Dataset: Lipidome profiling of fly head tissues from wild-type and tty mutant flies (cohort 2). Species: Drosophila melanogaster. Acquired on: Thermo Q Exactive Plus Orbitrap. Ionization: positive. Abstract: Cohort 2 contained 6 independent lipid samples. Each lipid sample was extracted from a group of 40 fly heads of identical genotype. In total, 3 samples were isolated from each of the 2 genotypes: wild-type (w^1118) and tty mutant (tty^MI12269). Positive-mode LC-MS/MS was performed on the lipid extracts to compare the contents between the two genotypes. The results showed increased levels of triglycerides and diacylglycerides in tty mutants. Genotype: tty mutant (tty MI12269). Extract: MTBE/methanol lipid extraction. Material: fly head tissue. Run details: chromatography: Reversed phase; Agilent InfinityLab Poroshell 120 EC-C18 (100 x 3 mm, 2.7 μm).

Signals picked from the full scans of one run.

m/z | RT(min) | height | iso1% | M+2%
468.412 | 13.21 | 3.2e6 | 15 | -
664.490 | 13.21 | 2.6e6 | 38 | -
700.571 | 13.21 | 2.6e6 | 55 | 15
703.509 | 13.21 | 1.7e6 | 14 | -
718.582 | 13.23 | 2.6e6 | 54 | 16
467.409 | 13.23 | 9.4e6 | - | -
702.506 | 13.23 | 3.7e6 | - | -
485.419 | 13.23 | 1.6e6 | - | -
732.553 | 13.26 | 9.2e7 | 45 | 11
762.502 | 13.26 | 1.1e7 | 45 | -
741.524 | 13.27 | 4.9e7 | 25 | -
770.568 | 13.30 | 2.9e6 | 54 | -
540.461 | 13.30 | 1.9e6 | 44 | 9
743.530 | 13.32 | 2.1e6 | - | -
720.553 | 13.32 | 1.8e6 | 41 | -
740.521 | 13.33 | 1.0e8 | - | -
690.506 | 13.33 | 1.0e8 | 41 | 10
641.302 | 13.33 | 1.5e7 | 28 | 4
712.488 | 13.33 | 1.1e7 | 41 | -
746.285 | 13.33 | 7.1e6 | 27 | 6
533.417 | 13.33 | 6.3e6 | 34 | -
663.543 | 13.33 | 4.1e6 | 40 | 12
646.257 | 13.33 | 2.4e6 | - | -
764.509 | 13.33 | 1.7e6 | - | -
728.521 | 13.36 | 2.5e6 | - | -
758.568 | 13.39 | 2.3e8 | 48 | 12
528.462 | 13.39 | 2.5e7 | 36 | 8
780.550 | 13.39 | 2.5e7 | 44 | -
493.424 | 13.39 | 4.9e6 | 35 | 7
536.165 | 13.40 | 2.6e6 | 37 | 26
675.542 | 13.40 | 2.2e6 | 41 | -
516.462 | 13.45 | 3.0e6 | - | -
481.424 | 13.45 | 1.4e6 | 31 | -
716.521 | 13.48 | 2.0e8 | 44 | 11
738.503 | 13.48 | 1.7e7 | 42 | -
687.542 | 13.48 | 1.1e7 | 46 | -
753.612 | 13.48 | 1.0e7 | 45 | -
746.568 | 13.48 | 5.4e6 | 47 | -
807.569 | 13.48 | 3.9e6 | - | -
700.527 | 13.49 | 3.8e6 | - | -
806.565 | 13.50 | 7.9e6 | - | -
784.583 | 13.51 | 1.1e8 | 48 | 14
554.477 | 13.51 | 1.3e7 | 33 | -
704.521 | 13.51 | 4.7e6 | 40 | -
701.530 | 13.51 | 1.9e6 | 23 | -
559.432 | 13.51 | 1.8e6 | - | -
744.597 | 13.54 | 2.5e6 | - | -
566.550 | 13.57 | 3.2e6 | - | -
772.583 | 13.60 | 5.3e6 | 53 | -
542.477 | 13.60 | 3.9e6 | 38 | 7
742.537 | 13.63 | 1.3e8 | 45 | 12
689.558 | 13.63 | 9.4e7 | 42 | -
734.568 | 13.63 | 2.1e7 | 49 | -
764.518 | 13.63 | 1.0e7 | 49 | 14
711.540 | 13.63 | 6.5e6 | - | -
692.567 | 13.63 | 1.6e6 | - | -
731.540 | 13.64 | 2.4e6 | - | -
691.564 | 13.66 | 9.2e6 | - | -
712.544 | 13.66 | 2.9e6 | 23 | -
736.575 | 13.66 | 2.4e6 | - | -
692.522 | 13.66 | 2.2e6 | 42 | 11
782.566 | 13.67 | 9.5e6 | - | -
580.493 | 13.67 | 5.0e6 | 39 | -
730.537 | 13.67 | 4.9e6 | - | -
728.602 | 13.67 | 1.4e6 | - | -
783.569 | 13.69 | 4.2e6 | - | -
532.484 | 13.69 | 1.8e6 | - | -
585.448 | 13.69 | 1.5e6 | 42 | 11
513.451 | 13.72 | 1.7e6 | - | -
760.583 | 13.73 | 9.5e7 | 44 | 12
530.477 | 13.73 | 2.8e7 | 35 | -
495.440 | 13.73 | 1.2e7 | 32 | 6
535.432 | 13.73 | 9.9e6 | 37 | 7
741.522 | 13.73 | 5.8e6 | - | -
538.519 | 13.73 | 5.2e6 | 40 | -
703.546 | 13.73 | 2.2e6 | - | -
560.500 | 13.73 | 1.6e6 | 36 | 9
520.508 | 13.73 | 1.4e6 | - | -
718.537 | 13.76 | 1.6e8 | 44 | 11
774.316 | 13.76 | 6.0e7 | 33 | 6
740.519 | 13.76 | 1.3e7 | - | -
796.297 | 13.76 | 1.2e7 | 33 | -
702.542 | 13.76 | 4.7e6 | - | -
568.493 | 13.76 | 3.4e6 | 37 | 9
610.183 | 13.76 | 2.3e6 | - | -
584.524 | 13.76 | 1.4e6 | 39 | -
791.342 | 13.77 | 9.9e6 | 34 | -
606.508 | 13.77 | 2.4e6 | 51 | -
692.578 | 13.77 | 1.8e6 | 26 | -
675.292 | 13.79 | 1.5e6 | - | -
671.341 | 13.79 | 1.4e6 | - | -
561.448 | 13.80 | 2.6e7 | 36 | 7
556.493 | 13.81 | 7.7e7 | 37 | 7
669.333 | 13.81 | 3.5e7 | 29 | 4
521.456 | 13.81 | 1.2e7 | 40 | 7
674.288 | 13.81 | 5.1e6 | - | -
691.575 | 13.81 | 3.2e6 | - | -
577.422 | 13.81 | 1.9e6 | 43 | 8
786.599 | 13.82 | 5.9e7 | 51 | 14
808.581 | 13.82 | 5.4e6 | 48 | -
539.466 | 13.82 | 2.7e6 | - | -
1099.907 | 13.82 | 1.4e6 | - | -
703.574 | 13.84 | 1.9e6 | - | -
311.257 | 13.86 | 3.1e6 | 24 | -
774.599 | 13.86 | 2.1e6 | 50 | -
747.561 | 13.87 | 3.0e6 | - | -
544.493 | 13.87 | 2.1e6 | 42 | 10
547.399 | 13.87 | 1.5e6 | 36 | -
744.552 | 13.88 | 1.4e8 | 46 | -
582.508 | 13.90 | 5.6e7 | 40 | 8
587.464 | 13.90 | 1.5e7 | 39 | -
766.534 | 13.90 | 9.9e6 | 49 | 13
632.524 | 13.90 | 5.6e6 | 42 | 10
715.574 | 13.90 | 1.8e6 | - | -
603.438 | 13.90 | 1.5e6 | 39 | -
547.472 | 13.92 | 4.5e6 | 36 | 8
731.567 | 13.94 | 2.9e6 | - | -
637.479 | 13.94 | 1.9e6 | 48 | 13
728.558 | 13.95 | 1.4e8 | 46 | -
750.539 | 13.95 | 1.2e7 | 45 | -
570.509 | 13.95 | 6.7e6 | - | -
874.309 | 13.95 | 5.8e6 | 35 | 7
571.512 | 13.98 | 2.7e6 | 21 | -
546.524 | 13.99 | 2.2e6 | - | -
684.202 | 14.00 | 2.0e6 | 57 | 43
705.561 | 14.00 | 5.5e6 | - | -
613.479 | 14.01 | 1.3e7 | 40 | 9
575.464 | 14.01 | 2.0e6 | 39 | -
770.568 | 14.01 | 1.4e6 | - | -
608.524 | 14.03 | 3.2e7 | 45 | 8
717.590 | 14.03 | 1.8e7 | 43 | 10
704.558 | 14.03 | 1.3e7 | - | -
750.557 | 14.03 | 5.5e6 | 52 | 24
764.572 | 14.04 | 4.5e6 | 53 | 16
720.554 | 14.04 | 1.9e6 | 50 | -
739.571 | 14.04 | 1.5e6 | 62 | 13
663.453 | 14.06 | 8.8e6 | 46 | -
762.599 | 14.06 | 5.8e6 | 46 | 15
680.479 | 14.06 | 2.4e6 | - | -
558.509 | 14.09 | 7.0e6 | - | -
588.531 | 14.11 | 1.4e6 | - | -
788.615 | 14.12 | 7.2e6 | 59 | 15
567.553 | 14.12 | 4.0e6 | 19 | 4
596.524 | 14.12 | 3.8e6 | 40 | 7
523.471 | 14.12 | 2.7e6 | 48 | -
559.512 | 14.12 | 2.6e6 | 21 | -
563.464 | 14.13 | 1.6e6 | - | -
730.573 | 14.13 | 1.7e8 | - | -
732.579 | 14.13 | 2.0e7 | 17 | 3
753.558 | 14.13 | 7.5e6 | - | -
772.620 | 14.13 | 2.8e6 | 57 | 15
548.539 | 14.13 | 2.2e6 | 44 | 12
634.539 | 14.14 | 2.8e7 | 44 | 10
768.550 | 14.14 | 2.1e6 | 51 | -
731.576 | 14.16 | 8.0e7 | - | -
746.568 | 14.16 | 2.5e7 | 46 | 11
566.550 | 14.16 | 1.1e7 | - | -
639.495 | 14.16 | 1.0e7 | 41 | 9
587.533 | 14.16 | 1.4e6 | - | -
697.364 | 14.18 | 5.2e7 | 33 | 5
549.487 | 14.18 | 1.5e7 | 36 | 7
567.498 | 14.18 | 3.7e6 | 38 | -
612.555 | 14.18 | 2.6e6 | - | -
584.524 | 14.19 | 1.2e8 | 39 | 8
589.479 | 14.19 | 2.8e7 | - | -
598.503 | 14.19 | 5.9e6 | - | -
702.320 | 14.19 | 5.7e6 | - | -
1156.973 | 14.19 | 3.4e6 | 42 | -
605.453 | 14.19 | 2.5e6 | 36 | 7
754.561 | 14.19 | 1.8e6 | - | -
752.555 | 14.21 | 1.6e7 | - | -
590.482 | 14.21 | 1.1e7 | 20 | -
1155.970 | 14.21 | 4.4e6 | - | -
339.289 | 14.21 | 2.8e6 | 23 | -
311.257 | 14.21 | 2.8e6 | 24 | -
599.507 | 14.21 | 2.4e6 | - | -
699.360 | 14.21 | 1.9e6 | - | -
817.678 | 14.21 | 1.4e6 | 57 | -
772.584 | 14.24 | 2.7e6 | - | -
654.602 | 14.24 | 2.0e6 | - | -
703.323 | 14.24 | 1.8e6 | 14 | 6
758.220 | 14.24 | 1.8e6 | 67 | 50
1181.985 | 14.26 | 2.8e6 | 89 | 37
610.540 | 14.27 | 7.7e7 | 42 | 8
615.495 | 14.27 | 2.4e7 | 42 | -
756.589 | 14.27 | 1.2e7 | 46 | 13
624.519 | 14.27 | 6.2e6 | 40 | -
575.503 | 14.27 | 4.4e6 | 41 | 11
638.571 | 14.27 | 1.9e6 | 48 | -
631.469 | 14.27 | 1.9e6 | 39 | -
629.474 | 14.29 | 1.6e6 | 40 | -
680.618 | 14.32 | 1.7e6 | 47 | -
598.540 | 14.34 | 7.3e6 | 39 | 9
605.584 | 14.34 | 2.9e6 | - | -
672.519 | 14.34 | 2.4e6 | 44 | 13
617.501 | 14.34 | 2.1e6 | - | -
778.571 | 14.34 | 1.8e6 | - | -
636.555 | 14.35 | 3.2e7 | 45 | -
732.589 | 14.37 | 1.9e7 | 44 | 10
603.495 | 14.37 | 2.3e6 | 41 | -
641.510 | 14.40 | 1.5e7 | 42 | 10
754.571 | 14.40 | 2.9e6 | 48 | -
638.561 | 14.40 | 2.7e6 | 13 | -
650.534 | 14.40 | 2.0e6 | 42 | -
624.555 | 14.43 | 2.3e6 | 40 | 7
591.495 | 14.43 | 1.9e6 | 36 | 9
735.436 | 14.43 | 1.5e6 | - | -
832.239 | 14.43 | 1.5e6 | - | -
758.604 | 14.45 | 1.7e7 | - | -
594.581 | 14.45 | 2.3e6 | 47 | 9
551.503 | 14.45 | 1.6e6 | - | -
781.590 | 14.45 | 1.4e6 | 30 | -
587.543 | 14.46 | 1.8e6 | - | -
759.608 | 14.50 | 7.8e6 | 27 | -
586.540 | 14.50 | 4.4e6 | - | -
313.273 | 14.50 | 3.6e6 | 21 | -
640.587 | 14.50 | 2.6e6 | 49 | 11
682.633 | 14.50 | 2.3e6 | - | -
612.555 | 14.51 | 9.5e7 | 42 | 9
617.510 | 14.51 | 3.0e7 | 41 | 9
730.351 | 14.51 | 1.3e7 | 34 | 5
578.522 | 14.51 | 4.4e6 | 22 | 4
727.403 | 14.51 | 4.1e6 | - | -
780.586 | 14.51 | 3.0e6 | - | -
633.484 | 14.51 | 1.7e6 | 44 | -
339.289 | 14.51 | 3.7e6 | 24 | -
615.565 | 14.54 | 1.4e6 | - | -
725.396 | 14.55 | 8.2e7 | 36 | 2
626.534 | 14.55 | 1.6e7 | 43 | 8
577.518 | 14.55 | 1.1e7 | - | -
595.529 | 14.55 | 2.6e6 | - | -
696.613 | 14.55 | 1.8e6 | 49 | -
631.490 | 14.56 | 3.7e6 | 42 | 8
638.571 | 14.60 | 2.6e7 | 43 | 8
643.526 | 14.60 | 9.1e6 | 43 | 9
652.550 | 14.63 | 6.6e6 | 46 | 8
626.570 | 14.63 | 3.7e6 | 41 | 8
657.505 | 14.64 | 2.1e6 | - | -
701.553 | 14.66 | 2.2e6 | - | -
760.621 | 14.66 | 1.4e6 | 57 | -
640.550 | 14.67 | 2.1e6 | 43 | 9
700.550 | 14.69 | 4.9e6 | - | -
548.503 | 14.71 | 6.4e6 | 38 | 7
763.467 | 14.72 | 1.8e6 | 41 | 8
678.566 | 14.72 | 1.4e6 | 42 | -
666.566 | 14.78 | 2.2e6 | 49 | 10
758.382 | 14.79 | 1.9e7 | 37 | 5
614.571 | 14.79 | 1.5e6 | 44 | -
645.542 | 14.79 | 1.5e6 | 46 | 12
774.356 | 14.79 | 1.4e6 | 38 | -
753.427 | 14.80 | 1.1e8 | 38 | 6
640.587 | 14.80 | 4.0e6 | 43 | 10
654.566 | 14.87 | 2.1e7 | 43 | 9
659.521 | 14.87 | 4.9e6 | 43 | 12
724.644 | 14.87 | 2.0e6 | 53 | -
692.581 | 14.89 | 1.9e6 | 57 | -
685.537 | 14.91 | 1.8e6 | 49 | 13
680.581 | 14.92 | 6.8e6 | 47 | 7
738.660 | 14.92 | 1.6e6 | 53 | -
669.585 | 14.94 | 3.5e6 | 22 | 5
673.537 | 14.95 | 1.8e6 | 50 | 10
668.581 | 14.96 | 7.7e6 | - | -
661.537 | 14.96 | 3.1e6 | 41 | 11
791.499 | 14.96 | 1.7e6 | 37 | -
726.660 | 14.96 | 1.6e6 | - | -
656.582 | 14.97 | 1.4e7 | 45 | 11
706.597 | 15.01 | 5.3e6 | 47 | -
694.597 | 15.02 | 1.1e7 | 46 | 9
699.552 | 15.02 | 2.1e6 | 50 | -
687.552 | 15.04 | 6.1e6 | 44 | -
781.458 | 15.05 | 7.6e7 | 41 | 6
786.413 | 15.05 | 1.0e7 | 39 | 7
684.603 | 15.05 | 3.9e6 | 18 | -
682.597 | 15.09 | 3.8e7 | 45 | -
720.612 | 15.09 | 9.2e6 | 48 | 9
670.597 | 15.09 | 7.8e6 | 47 | 10
752.675 | 15.09 | 3.6e6 | 52 | -
732.613 | 15.09 | 1.8e6 | 44 | -
713.568 | 15.12 | 6.9e6 | 46 | 12
708.613 | 15.14 | 4.7e7 | 49 | 12
778.691 | 15.14 | 3.9e6 | 54 | -
766.691 | 15.15 | 3.8e6 | 56 | -
701.568 | 15.15 | 3.0e6 | 48 | 12
696.613 | 15.16 | 2.7e7 | 48 | -
739.583 | 15.16 | 2.5e6 | - | -
689.568 | 15.19 | 6.8e6 | 48 | 12
792.706 | 15.19 | 3.8e6 | - | -
698.619 | 15.19 | 3.1e6 | - | -
746.628 | 15.19 | 1.9e6 | - | -
804.706 | 15.19 | 1.6e6 | 67 | -
647.458 | 15.19 | 1.4e6 | 52 | 13
684.613 | 15.21 | 7.8e7 | 46 | 11
734.628 | 15.21 | 2.3e7 | 50 | -
744.591 | 15.21 | 1.5e6 | - | -
755.694 | 15.22 | 4.6e6 | - | -
727.583 | 15.22 | 2.4e6 | 45 | 13
722.628 | 15.25 | 2.9e7 | 51 | 11
754.690 | 15.25 | 8.9e6 | - | -
768.706 | 15.25 | 7.8e6 | - | -
761.647 | 15.25 | 3.6e6 | 22 | -
814.444 | 15.25 | 2.3e6 | - | -
793.710 | 15.25 | 2.1e6 | - | -
818.722 | 15.25 | 1.6e6 | - | -
687.622 | 15.25 | 1.5e6 | 14 | -
710.628 | 15.28 | 1.4e8 | 49 | 13
809.489 | 15.28 | 3.1e7 | 42 | 7
780.706 | 15.28 | 1.4e7 | 53 | 11
715.583 | 15.28 | 8.8e6 | 50 | 14
760.643 | 15.28 | 6.9e6 | - | -
769.710 | 15.28 | 4.1e6 | - | -
750.649 | 15.28 | 1.6e6 | 26 | -
786.659 | 15.33 | 2.1e6 | 54 | -
703.584 | 15.33 | 1.4e6 | 47 | -
698.628 | 15.34 | 2.3e7 | 46 | 11
748.643 | 15.34 | 1.4e7 | 53 | -
794.722 | 15.34 | 1.3e7 | 54 | -
741.599 | 15.35 | 8.0e6 | 56 | 14
736.644 | 15.36 | 1.4e8 | 51 | -
806.722 | 15.36 | 1.2e7 | 56 | -
774.659 | 15.36 | 6.2e6 | - | -
739.651 | 15.36 | 2.7e6 | - | -
724.644 | 15.39 | 4.5e7 | - | -
820.737 | 15.39 | 1.0e7 | 59 | -
832.737 | 15.39 | 5.1e6 | 59 | -
767.614 | 15.39 | 4.4e6 | 53 | -
775.662 | 15.39 | 3.3e6 | - | -
729.599 | 15.39 | 2.6e6 | 47 | 15
762.659 | 15.41 | 7.5e7 | 54 | -
725.647 | 15.41 | 2.3e7 | 26 | -
846.753 | 15.41 | 4.3e6 | 57 | 17
765.667 | 15.41 | 1.7e6 | 14 | -
800.674 | 15.41 | 1.5e6 | 61 | 17
717.599 | 15.42 | 5.2e6 | - | -
712.644 | 15.45 | 1.3e8 | 47 | 12
750.659 | 15.45 | 4.1e7 | 52 | 12
788.675 | 15.45 | 2.2e7 | 56 | 15
782.722 | 15.45 | 1.7e7 | 54 | 15
796.737 | 15.45 | 1.4e7 | 59 | -
718.602 | 15.45 | 2.6e6 | 26 | -
467.409 | 15.45 | 2.5e6 | 38 | -
755.615 | 15.45 | 1.8e6 | 58 | 17
743.615 | 15.48 | 9.2e6 | 50 | -
462.342 | 15.48 | 3.0e6 | - | -
798.744 | 15.48 | 2.5e6 | 21 | -
738.659 | 15.51 | 2.6e8 | 50 | 13
808.737 | 15.51 | 3.0e7 | 57 | 17
822.753 | 15.51 | 2.6e7 | 54 | -
777.678 | 15.51 | 1.5e7 | 25 | 6
837.520 | 15.51 | 8.2e6 | 46 | 8
815.694 | 15.51 | 2.6e6 | - | -
776.675 | 15.53 | 2.8e7 | - | -
814.690 | 15.53 | 4.8e6 | - | -
493.424 | 15.53 | 2.2e6 | - | -
745.621 | 15.53 | 1.4e6 | - | -
764.675 | 15.56 | 2.6e8 | - | -
767.683 | 15.56 | 6.5e6 | - | -
770.633 | 15.56 | 4.7e6 | - | -
795.627 | 15.56 | 1.4e6 | - | -
765.678 | 15.59 | 1.4e8 | - | -
834.753 | 15.59 | 2.4e7 | 57 | -
726.660 | 15.59 | 2.1e7 | 47 | 12
812.653 | 15.59 | 1.2e7 | 66 | 19
769.630 | 15.59 | 8.7e6 | - | -
803.693 | 15.59 | 5.5e6 | - | -
848.768 | 15.61 | 2.1e7 | 58 | 18
802.690 | 15.61 | 9.9e6 | - | -
795.645 | 15.64 | 6.0e6 | 56 | -
790.690 | 15.65 | 1.6e8 | 56 | -
752.675 | 15.65 | 4.9e7 | 53 | 13
860.768 | 15.65 | 1.3e7 | 57 | -
793.699 | 15.65 | 4.7e6 | - | -
757.631 | 15.65 | 1.9e6 | 47 | 14
874.784 | 15.66 | 9.7e6 | 66 | -
900.800 | 15.66 | 2.2e6 | 72 | -
778.690 | 15.67 | 6.5e7 | 54 | 15
816.706 | 15.67 | 5.4e7 | 57 | -
810.753 | 15.67 | 1.3e7 | 56 | 18
886.784 | 15.67 | 3.1e6 | 61 | -
745.631 | 15.67 | 2.8e6 | 46 | 17
783.646 | 15.67 | 2.0e6 | 57 | -
821.661 | 15.67 | 2.0e6 | 59 | -
826.775 | 15.67 | 2.0e6 | - | -
828.706 | 15.67 | 1.9e6 | 60 | -
740.675 | 15.69 | 9.0e7 | 47 | 12
824.769 | 15.70 | 1.0e7 | 59 | -
804.706 | 15.72 | 2.7e7 | - | -
837.772 | 15.72 | 2.3e7 | - | -
842.721 | 15.72 | 9.6e6 | 55 | -
806.712 | 15.72 | 4.2e6 | - | -
495.440 | 15.72 | 2.1e6 | - | -
770.703 | 15.72 | 1.4e6 | 13 | -
766.691 | 15.73 | 3.4e8 | 51 | 14
771.646 | 15.73 | 8.4e6 | 57 | 17
865.552 | 15.73 | 2.4e6 | - | -
836.768 | 15.74 | 3.8e7 | - | -
850.784 | 15.74 | 3.3e7 | 62 | 17
805.709 | 15.74 | 1.6e7 | - | -
838.775 | 15.74 | 6.4e6 | - | -
521.456 | 15.74 | 2.4e6 | 39 | -
844.727 | 15.74 | 1.4e6 | - | -
